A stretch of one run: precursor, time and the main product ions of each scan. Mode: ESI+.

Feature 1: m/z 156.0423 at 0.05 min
72.9375 334
74.0967 145
113.9638 386
142.9673 79
156.0423 999

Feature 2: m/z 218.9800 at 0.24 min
62.9822 146
82.9451 340
86.9931 85
90.9767 84
159.0507 999
177.0612 600
202.0569 48

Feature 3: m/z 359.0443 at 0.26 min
62.9822 108
96.9218 23
132.0033 96
134.0188 50
138.0527 48
146.0187 44
160.0347 34
189.0612 23
199.9907 192
204.0247 139
226.0066 44
255.0332 86
257.0488 86
269.0486 547
287.0591 173
301.0384 133
315.0544 49
359.0443 999

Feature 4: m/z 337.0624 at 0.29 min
62.9822 46
132.0033 191
138.0527 73
146.0189 69
160.0349 35
164.0295 31
175.0456 94
178.0087 59
203.0768 166
204.0246 296
217.0564 65
221.0881 59
233.0513 52
247.0665 67
261.0456 34
265.0646 33
279.0564 175
337.0619 999

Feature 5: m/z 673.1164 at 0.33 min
199.9911 81
204.0245 103
315.0797 737
337.0619 999
359.0440 56
381.0257 295

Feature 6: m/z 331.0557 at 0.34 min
56.9653 422
125.1072 102
164.0232 100
172.0282 60
181.0647 69
199.0753 222
200.0236 74
201.0551 61
213.0554 62
217.0865 87
225.0550 595
231.0653 74
243.0653 572
261.0767 121
269.0445 362
287.0549 860
305.0656 255
331.0519 999

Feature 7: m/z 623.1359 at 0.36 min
56.9653 46
199.0752 56
225.0546 180
243.0652 215
261.0761 43
269.0443 121
287.0550 444
305.0656 135
331.0450 999
332.0484 40

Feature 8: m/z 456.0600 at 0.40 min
225.0548 199
243.0656 302
261.0762 48
269.0443 148
287.0547 547
305.0656 148
331.0450 999
332.0487 48

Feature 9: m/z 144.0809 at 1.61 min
72.0810 52
84.9597 994
102.9703 214
120.9811 68
122.0193 650
129.1213 41
144.0809 999

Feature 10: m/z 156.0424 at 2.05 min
72.9375 150
74.0968 199
87.8630 33
90.1158 31
90.9476 42
90.9819 36
91.9143 52
102.9482 31
103.0051 35
113.9641 203
114.0012 36
130.0632 68
131.9744 55
156.0422 999

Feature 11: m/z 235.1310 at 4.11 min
91.9113 128
92.0883 47
110.9177 48
135.0958 56
235.1303 999

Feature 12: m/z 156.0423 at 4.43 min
67.0436 45
72.9374 345
73.9380 52
74.0968 112
90.9478 56
91.9139 210
113.9638 353
114.9663 68
115.9646 104
131.9742 122
132.9765 57
134.0128 61
156.0421 999

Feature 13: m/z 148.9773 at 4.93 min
90.9033 505
93.0704 543
116.9727 506
121.0286 999
139.0114 392

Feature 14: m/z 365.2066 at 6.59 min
62.9822 121
172.0471 56
251.2466 15
253.0805 36
347.1954 116
365.2066 999

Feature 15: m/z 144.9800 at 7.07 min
62.9295 207
103.9556 139
121.9662 999

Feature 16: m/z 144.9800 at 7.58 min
62.9295 187
103.9556 133
121.9662 999

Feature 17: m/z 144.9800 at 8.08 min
62.9294 199
103.9555 138
121.9661 999

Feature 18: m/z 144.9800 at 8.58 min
62.9295 198
103.9555 143
121.9661 999

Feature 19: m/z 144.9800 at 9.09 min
62.9295 182
103.9556 137
121.9662 999

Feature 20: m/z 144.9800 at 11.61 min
62.9294 160
103.9557 126
121.9662 999

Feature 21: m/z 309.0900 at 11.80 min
210.0086 44
227.0354 132
228.0195 85
229.0145 108
268.0617 999
309.0883 135

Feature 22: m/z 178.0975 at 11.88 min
57.9353 46
98.9613 77
116.9719 999
139.9879 360
148.9619 136
171.9777 43

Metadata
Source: Mus musculus
Instrument: Q Exactive
Material: blood plasma
Setting: chronic disruption of rhythms
Treatment: heat-killed Mycobacterium vaccae immunization
Social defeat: no (home cage control)
Time: day 64
Method: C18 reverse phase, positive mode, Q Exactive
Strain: C57BL/6N
Latitude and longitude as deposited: 40.10 N, 107.25 W
Title: ONR Primary - plasma
Keywords: GNPS, sleep, metabolomics
Repository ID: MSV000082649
